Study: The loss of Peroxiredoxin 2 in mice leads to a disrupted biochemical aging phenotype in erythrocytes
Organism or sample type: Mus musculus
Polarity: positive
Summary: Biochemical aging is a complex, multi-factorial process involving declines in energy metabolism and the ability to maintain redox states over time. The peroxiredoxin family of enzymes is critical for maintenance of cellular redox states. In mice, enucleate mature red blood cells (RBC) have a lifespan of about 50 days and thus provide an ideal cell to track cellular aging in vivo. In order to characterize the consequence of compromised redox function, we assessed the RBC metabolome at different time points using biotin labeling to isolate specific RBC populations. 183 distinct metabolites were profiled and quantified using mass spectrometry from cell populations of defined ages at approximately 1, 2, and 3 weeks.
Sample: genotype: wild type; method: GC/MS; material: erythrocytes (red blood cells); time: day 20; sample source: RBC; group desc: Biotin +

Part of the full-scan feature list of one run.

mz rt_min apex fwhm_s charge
191.2 5.85 1.1e5 2 -
145.9 5.86 8.3e4 2 -
281.0 5.87 9.3e4 2 -
188.2 5.89 6.6e4 2 -
205.8 5.89 6.4e4 3 -
209.1 5.90 6.6e4 6 -
68.7 5.92 6.6e4 2 -
193.1 5.93 7.6e4 1 -
189.3 5.93 6.5e4 3 -
145.6 5.93 6.2e4 2 -
74.1 5.94 1.2e5 1 -
206.4 5.95 9.9e4 2 -
187.8 5.96 6.0e4 1 -
70.2 5.97 9.7e4 2 -
98.2 5.97 8.9e4 2 -
96.2 5.97 7.4e4 2 -
70.0 5.97 7.3e4 4 -
145.8 5.99 1.6e5 3 -
59.1 5.99 1.4e5 2 -
66.1 6.00 2.4e5 1 -
74.1 6.00 2.2e5 2 -
71.0 6.00 8.0e4 2 -
100.1 6.00 7.3e4 2 -
132.2 6.00 6.3e4 3 -
57.2 6.00 6.3e4 2 -
55.1 6.00 6.2e4 1 -
68.6 6.00 7.8e4 1 -
78.1 6.00 7.4e4 5 -
170.2 6.00 6.5e4 3 -
72.1 6.00 1.4e5 3 -
99.0 6.00 1.1e5 2 -
188.2 6.00 1.1e5 4 -
130.1 6.00 1.1e5 2 -
145.2 6.00 1.0e5 1 -
87.1 6.00 8.9e4 1 -
58.1 6.00 7.3e4 3 -
207.4 6.01 1.5e5 2 -
198.2 6.01 7.3e4 1 1
119.9 6.01 6.9e4 3 -
132.0 6.01 6.0e4 2 -
